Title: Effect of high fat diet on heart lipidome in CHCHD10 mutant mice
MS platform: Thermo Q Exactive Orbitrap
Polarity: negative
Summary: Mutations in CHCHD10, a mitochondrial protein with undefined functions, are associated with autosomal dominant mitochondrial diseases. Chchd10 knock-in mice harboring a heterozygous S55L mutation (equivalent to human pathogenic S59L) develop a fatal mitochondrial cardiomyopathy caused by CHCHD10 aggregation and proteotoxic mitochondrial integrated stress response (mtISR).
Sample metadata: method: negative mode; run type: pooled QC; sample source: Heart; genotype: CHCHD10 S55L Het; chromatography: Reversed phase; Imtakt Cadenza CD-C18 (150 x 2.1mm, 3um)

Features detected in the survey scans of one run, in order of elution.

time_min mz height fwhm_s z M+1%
18.42 871.582 2.5e6 13 - -
18.45 728.524 3.8e6 10 1 49
18.45 902.591 1.4e6 9 - -
18.45 1321.078 1.3e6 6 1 78
18.47 889.581 7.7e6 10 1 50
18.47 1550.113 2.3e6 10 1 92
18.47 870.585 1.9e6 9 - -
18.49 698.513 1.6e7 10 1 43
18.49 801.612 1.0e7 12 1 52
18.49 766.540 7.5e6 12 1 54
18.49 760.529 6.5e6 10 1 45
18.49 751.548 4.8e6 12 1 25
18.49 816.554 2.9e6 12 1 55
18.52 790.539 7.8e8 10 1 50
18.52 1582.084 3.1e7 9 1 111
18.52 858.526 5.0e6 9 1 49
18.52 1547.151 1.5e6 7 1 77
18.52 1490.059 1.4e6 9 1 114
18.52 1542.086 1.1e6 9 1 103
18.57 788.545 2.3e7 10 1 52
18.57 724.529 8.7e6 11 1 45
18.59 1576.131 2.8e7 9 1 99
18.59 776.556 5.0e6 20 1 37
18.64 838.596 2.2e6 16 1 54
18.64 862.594 1.8e6 14 1 63
18.66 830.592 8.6e8 13 1 51
18.66 847.581 3.1e6 16 - -
18.66 207.650 2.1e6 13 - -
18.66 831.661 1.9e6 8 - -
18.66 207.901 1.0e6 13 - -
18.69 820.563 7.2e6 14 1 58
18.69 770.569 6.6e6 13 1 59
18.71 898.580 5.5e6 16 1 52
18.71 874.581 1.5e6 9 1 38
18.71 892.610 1.2e6 11 1 59
18.71 831.236 1.1e6 11 - -
18.71 1534.121 3.5e6 9 1 112
18.71 848.586 1.5e6 14 - -
18.76 748.529 6.0e7 10 1 50
18.76 778.537 1.3e6 8 1 55
18.78 1261.815 2.3e6 9 1 58
18.78 690.508 1.4e6 10 1 43
18.78 726.545 1.3e6 9 - -
18.78 1502.116 1.1e6 8 1 85
18.81 774.544 1.4e7 9 1 63
18.81 814.559 1.2e6 16 1 52
18.83 716.524 2.7e7 11 1 43
18.83 906.623 3.8e6 11 1 60
18.83 801.566 2.8e6 9 1 47
18.83 1251.794 2.0e6 11 1 68
18.83 1516.073 1.3e6 6 1 97
18.86 1552.131 7.3e6 14 1 89
18.88 840.611 2.6e6 14 1 52
18.88 1558.082 2.1e6 12 1 78
18.88 1484.069 2.1e6 9 1 82
18.88 767.105 1.0e6 10 1 55
18.91 1235.799 5.6e6 12 1 70
18.91 864.612 1.7e6 14 1 47
18.93 766.539 9.1e8 12 1 48
18.93 880.607 5.5e7 12 1 54
18.93 1534.085 4.8e7 9 1 98
18.93 834.527 5.2e6 18 1 55
18.93 736.530 2.6e6 12 1 45
18.93 777.610 1.6e6 13 1 49
18.96 792.554 5.3e7 12 1 48
18.96 1560.098 6.2e6 9 1 95
18.98 1578.146 8.4e6 9 1 97
18.98 762.571 1.7e6 12 1 59
19.01 856.607 9.7e7 11 1 51
19.06 788.581 7.4e6 9 1 40
19.06 818.593 6.9e6 9 1 52
19.06 838.596 3.4e6 9 1 65
19.06 924.596 1.3e6 12 1 66
19.08 789.613 4.6e6 9 1 51
19.08 868.606 3.3e6 9 1 52
19.08 1233.733 1.5e6 14 1 73
19.11 1510.084 5.6e6 7 1 95
19.11 1555.151 2.7e6 7 1 50
19.13 1528.126 1.7e6 15 1 99
19.16 1486.085 2.1e7 9 1 92
19.16 810.527 4.9e6 14 1 42
19.16 1280.050 1.8e6 8 1 87
19.18 742.540 5.3e8 12 1 47
19.18 582.510 2.8e7 11 1 40
19.18 599.501 3.6e6 14 1 42
19.18 764.583 3.1e6 14 1 50
19.18 800.559 2.9e6 12 1 63
19.18 780.554 2.1e6 15 1 56
19.21 774.544 2.9e8 12 1 49
19.21 1518.090 1.9e7 9 1 93
19.21 804.552 3.1e6 8 1 41
19.21 1494.090 2.9e6 9 1 97
19.21 1542.085 1.4e6 12 1 104
19.21 572.482 1.0e6 12 1 44
19.23 750.544 4.5e7 11 1 49
19.23 1550.094 5.2e6 9 1 96
19.23 1526.095 2.0e6 11 1 105
19.26 790.596 5.3e6 14 1 50
19.26 815.630 1.6e6 12 1 49
19.26 774.604 1.0e6 11 - -
19.29 842.532 2.5e6 12 1 55
19.31 840.612 2.9e6 9 1 50
19.34 882.623 5.2e7 11 1 53
19.34 608.526 1.5e7 11 1 41
19.34 844.607 9.0e6 9 1 55
19.34 625.516 3.9e6 11 1 39
19.34 598.498 1.0e6 11 - -
19.34 814.595 1.0e6 9 1 38
19.36 1536.099 1.8e6 11 1 87
19.36 1568.104 1.7e6 9 1 100
19.36 906.624 1.5e6 9 1 49
19.36 865.580 1.2e6 14 1 63
19.39 818.570 1.8e6 11 1 62
19.41 792.555 3.1e8 11 1 51
19.41 1586.115 7.2e6 8 1 104
19.41 860.543 4.4e6 12 1 50
19.41 1560.098 1.1e6 8 1 87
19.44 753.559 5.1e6 17 1 24
19.44 1249.815 1.9e6 11 1 74
19.44 762.544 1.2e6 11 1 45
19.46 1562.113 2.6e6 9 1 92
19.49 768.555 5.1e7 12 1 46
19.54 1185.735 5.5e7 11 1 72
19.54 1544.105 2.0e6 6 1 101
19.54 674.513 1.8e6 9 1 40
19.54 730.540 1.7e6 11 1 55
19.54 756.554 1.0e6 14 - -
19.56 780.554 5.2e6 9 1 50
19.56 818.532 2.2e6 9 1 53
19.59 750.544 1.7e8 9 1 49
19.59 806.592 3.8e7 9 1 52
19.59 700.529 1.8e7 11 1 44
19.59 1502.095 2.6e6 8 1 90
19.59 1212.754 1.9e6 8 - -
19.59 1512.137 1.5e6 8 1 72
19.59 1528.110 1.3e6 8 1 91
19.62 776.560 4.6e7 12 1 50
19.64 1538.152 7.6e6 9 1 98
19.64 1564.166 2.9e6 7 1 91
19.64 1594.197 1.5e6 11 1 120
19.64 1488.138 9.9e5 9 1 73
19.67 832.608 4.4e8 12 1 50
19.67 822.580 4.3e6 12 1 53
19.69 849.597 2.6e6 14 1 49
19.69 772.586 2.6e6 12 1 61
19.69 208.154 1.1e6 12 - -
19.71 900.595 4.6e6 14 1 49
19.71 1591.237 4.3e6 9 1 90
19.71 743.603 1.4e6 10 1 43
19.71 584.527 1.1e6 12 1 31
19.74 803.629 6.5e7 10 1 49
19.77 855.659 1.7e7 12 1 57
19.77 702.541 2.0e6 21 1 40
19.77 1582.177 1.7e6 11 1 97
19.77 842.590 1.1e6 24 1 57
19.79 756.555 3.6e6 11 1 49
19.82 794.571 7.4e7 11 1 50
19.82 858.623 5.8e7 12 1 52
19.82 753.563 4.3e6 11 1 27
19.82 818.570 3.0e6 11 1 53
19.82 1211.750 2.4e6 14 - -
19.84 829.645 2.0e7 14 1 51
19.84 778.573 1.2e7 18 1 54
19.84 788.561 1.5e6 11 1 54
19.84 764.560 1.4e6 14 1 56
19.84 862.558 1.1e6 14 1 54
19.84 816.577 1.0e6 18 1 46
19.87 726.545 4.4e7 11 1 46
19.89 581.526 7.9e7 11 1 38
19.89 596.526 2.2e6 11 1 49
19.92 598.516 1.5e7 11 1 39
19.92 571.498 4.4e6 11 1 37
19.92 649.514 2.8e6 12 1 39
19.92 695.504 1.3e6 12 1 59
19.92 926.611 1.1e6 17 1 52
19.94 1263.831 2.5e6 11 1 76
19.97 802.576 2.3e6 9 1 49
20.02 776.560 5.1e7 9 1 51
20.02 844.547 2.0e6 8 1 47
20.02 806.570 1.3e6 9 1 39
20.05 729.564 1.7e6 11 1 30
20.07 718.540 4.8e6 9 1 46
20.10 1522.121 1.3e6 8 1 86
20.10 820.585 1.3e6 13 1 52
20.13 744.555 1.3e8 10 1 46
20.13 812.543 4.1e6 11 1 46
20.13 1490.116 3.0e6 10 1 86
20.15 875.686 2.7e6 11 1 51
20.18 764.560 1.2e6 13 1 52
20.21 805.644 1.7e6 13 1 53
20.23 884.639 1.9e6 13 1 77
20.26 846.623 4.6e6 11 1 54
20.26 849.670 1.3e6 11 1 51
20.28 770.571 1.3e7 14 1 47
20.28 800.626 2.3e6 9 1 57
20.28 790.599 1.0e6 11 1 49
20.31 817.645 1.7e7 9 1 52
20.31 1187.751 1.5e7 20 1 73
20.31 828.592 3.0e6 8 1 50
20.31 325.184 1.0e6 12 1 15
20.31 1209.733 1.0e6 11 1 73
20.38 802.576 3.0e7 10 1 54
20.38 1213.767 3.8e6 21 1 68
20.38 870.564 1.3e6 12 1 48
20.41 778.576 5.3e7 12 1 51
20.41 843.660 9.0e6 13 1 51
20.41 792.613 2.8e6 10 1 46
20.41 846.563 2.4e6 11 1 49
20.48 678.529 1.2e6 11 1 44
20.50 610.542 5.2e7 9 1 41
20.50 627.532 2.7e7 10 1 40
20.50 600.513 1.2e7 9 1 40
20.50 564.535 1.3e6 11 1 40
20.50 724.519 1.2e6 9 1 58
20.55 820.586 1.3e6 7 1 54
20.56 780.591 1.4e7 11 1 46
20.56 848.578 9.9e5 9 1 55
20.60 653.548 1.2e7 10 1 43
20.60 626.529 4.9e6 8 - -
20.63 636.557 2.6e7 11 1 45
20.63 804.592 4.7e6 18 1 54
20.63 796.586 1.5e6 11 1 50
20.63 758.571 1.0e6 10 1 53
20.66 990.710 1.1e6 10 1 78
20.68 860.639 8.5e6 12 1 51
20.68 702.545 4.4e6 11 1 47
20.68 688.589 1.2e6 12 1 49
20.71 857.676 7.3e7 11 1 52
20.71 778.576 2.3e7 11 1 53
20.71 728.560 1.5e7 11 1 46
20.71 925.663 3.0e6 11 1 56
20.71 874.665 2.2e6 11 1 55
20.71 797.648 1.4e6 11 1 43
20.71 847.645 1.4e6 9 - -
20.74 834.623 7.2e6 11 1 53
20.81 831.661 9.9e7 11 1 51
20.81 771.633 1.7e6 11 1 52
20.86 899.648 4.1e6 14 1 52
20.86 848.650 3.5e6 14 1 48
20.86 821.632 2.1e6 13 1 46
20.86 844.608 1.1e6 13 1 53
20.87 730.573 2.2e6 20 1 46
20.87 1215.782 1.1e6 25 1 70
20.92 754.576 6.2e6 10 1 49
20.93 612.558 1.4e6 9 1 44
20.95 1189.767 2.8e6 30 1 70
21.04 641.548 2.8e6 9 1 43
21.04 614.529 1.1e6 8 1 39
21.07 772.587 5.6e6 10 1 47
21.07 624.557 5.2e6 10 1 41
21.07 804.592 2.8e6 10 1 52
21.08 746.571 4.6e6 10 1 46
21.08 756.591 1.4e6 12 1 50
21.13 609.558 7.5e7 9 1 42
21.13 626.548 2.8e7 9 1 40
21.13 599.529 7.9e6 9 1 41
21.13 677.545 2.6e6 10 1 43
21.13 723.536 2.5e6 11 1 52
21.13 860.694 1.8e6 10 1 34
21.16 650.573 3.8e6 10 1 44
21.18 854.673 2.4e6 10 1 61
21.18 667.563 1.6e6 10 1 46
21.21 833.675 2.7e6 10 1 52
21.26 828.658 5.7e6 10 1 54
21.28 913.664 2.5e6 10 1 57
21.30 845.677 2.7e7 11 1 53
21.30 862.666 2.2e6 11 1 54
21.30 818.629 1.2e6 12 1 54
21.33 835.648 1.3e6 11 1 52
21.36 806.608 4.0e6 8 1 54
21.37 311.169 1.1e6 17 1 21
21.37 325.184 1.0e6 19 1 19
21.49 808.623 1.2e6 10 1 53
21.52 655.563 2.2e7 9 1 42
21.52 628.545 9.6e6 9 1 42
21.52 1191.783 1.0e6 15 1 58
21.54 638.573 5.2e7 8 1 44
21.54 592.566 1.1e6 8 1 47
21.54 752.551 1.0e6 9 1 56
21.55 690.604 2.1e7 9 1 46
21.55 707.594 9.0e6 10 1 49
21.55 680.576 4.0e6 8 - -
21.58 756.591 2.9e6 11 1 46
21.61 681.579 1.2e7 11 1 45
21.61 654.560 4.4e6 10 - -
21.61 730.576 2.4e6 9 1 41
21.63 664.589 3.0e7 10 1 45
21.66 842.673 1.8e6 8 1 51
21.69 859.691 5.6e7 8 1 53
21.69 927.679 4.1e6 11 1 56
21.69 849.663 2.0e6 10 - -
21.70 876.681 4.0e6 12 1 58
21.72 758.608 1.2e6 9 - -
21.72 850.667 9.9e5 11 1 80
21.81 710.632 1.3e6 9 1 50
21.81 727.621 9.8e5 7 1 46
21.89 684.616 1.1e6 10 1 49
21.91 642.561 1.8e6 7 1 41
21.92 652.589 8.6e6 7 1 45
21.92 669.579 4.9e6 9 1 43
21.98 678.605 1.3e7 8 1 47
21.98 695.595 6.0e6 10 1 44
21.98 668.576 2.6e6 11 - -
21.99 856.689 3.5e6 7 1 54
21.99 873.679 1.1e6 7 1 65
22.02 637.589 1.7e7 6 1 42
22.02 654.579 7.5e6 9 1 42
22.02 627.561 2.2e6 10 1 39
22.02 873.709 9.8e5 9 1 43
22.10 1009.749 2.0e6 8 1 68
22.13 1035.764 1.3e6 9 1 66
22.16 682.592 1.4e7 6 - -
22.17 692.620 4.2e7 11 1 49
22.17 709.610 2.8e7 6 1 47
22.23 683.595 2.2e7 9 1 45
22.23 656.576 9.4e6 8 1 47
22.24 666.605 5.5e7 8 1 47
22.27 620.596 1.1e6 8 1 49
22.28 1543.964 1.3e6 8 1 102
22.38 1445.949 1.0e7 9 1 90
22.38 1469.947 1.5e6 7 1 68
22.38 1520.965 1.0e6 10 - -
22.42 1519.959 1.3e6 11 - -
22.45 1495.964 3.1e7 8 1 94
22.45 1517.945 1.6e6 8 1 95
22.46 1037.780 1.2e6 8 1 73
22.49 1497.971 1.6e7 9 - -
22.49 1151.811 1.5e6 6 1 72
22.49 712.647 1.1e6 7 1 47
22.50 680.620 2.2e7 7 1 46
22.50 697.610 3.8e6 5 1 45
22.50 1521.978 3.0e6 6 1 84
22.50 670.592 1.2e6 5 1 51
22.53 1471.963 1.4e7 6 1 93
22.53 1395.932 1.8e6 6 1 82
22.55 1421.949 7.0e6 8 1 95
22.56 1424.957 1.3e6 7 - -
22.57 1469.946 1.9e6 14 1 94
22.60 723.479 6.7e6 8 2 99
22.61 1447.964 3.3e8 9 1 90
22.61 1448.819 1.2e6 10 3 151
22.63 1105.191 1.6e6 5 2 143
22.64 1448.111 1.9e6 9 1 90
22.64 1106.195 1.6e6 5 - -
22.66 831.458 1.7e6 10 1 50
22.68 1473.978 4.3e7 9 1 92
22.68 1498.981 9.9e6 10 - -
22.74 694.635 2.6e7 7 1 46
22.74 1499.990 7.9e6 16 1 65
22.74 1523.993 2.0e6 9 1 96
22.75 711.626 1.4e6 6 1 51
22.78 1397.948 1.2e6 9 1 78
22.79 1423.964 4.3e6 11 - -
22.82 724.988 1.7e6 7 2 46
22.84 1449.979 1.4e8 10 1 85
22.84 1424.969 4.0e6 10 - -
22.85 724.486 1.8e6 8 - -
22.88 1475.994 4.8e7 10 1 90
22.88 693.997 1.1e6 115 - -
22.91 1502.007 4.5e6 12 - -
22.94 1503.012 3.4e6 12 - -
22.95 1463.995 1.5e6 10 1 91
23.05 1452.998 4.8e7 11 1 46
23.05 1478.008 2.6e7 12 1 84
23.05 1425.981 6.7e6 11 1 85
23.05 1504.023 3.2e6 11 1 78
23.05 1399.964 1.0e6 11 1 91
23.14 692.997 2.1e6 310 - -
23.14 1466.011 1.4e6 7 1 87
23.14 692.001 1.1e6 307 - -
23.25 1455.013 1.1e7 12 1 44
23.25 1427.996 8.2e6 11 1 88
23.25 1481.027 5.4e6 13 1 41
23.25 1401.980 2.6e6 10 1 83
23.25 1507.044 1.0e6 10 1 34
23.38 1403.995 3.5e6 11 1 82
23.41 1430.008 3.4e6 23 1 75
23.43 1457.030 3.1e6 12 - -
23.61 1458.038 1.5e6 20 1 73
27.42 588.899 1.4e6 6 1 11
27.42 520.911 1.4e6 7 1 9
27.42 452.924 1.1e6 7 1 9
27.43 316.948 1.0e6 8 1 6
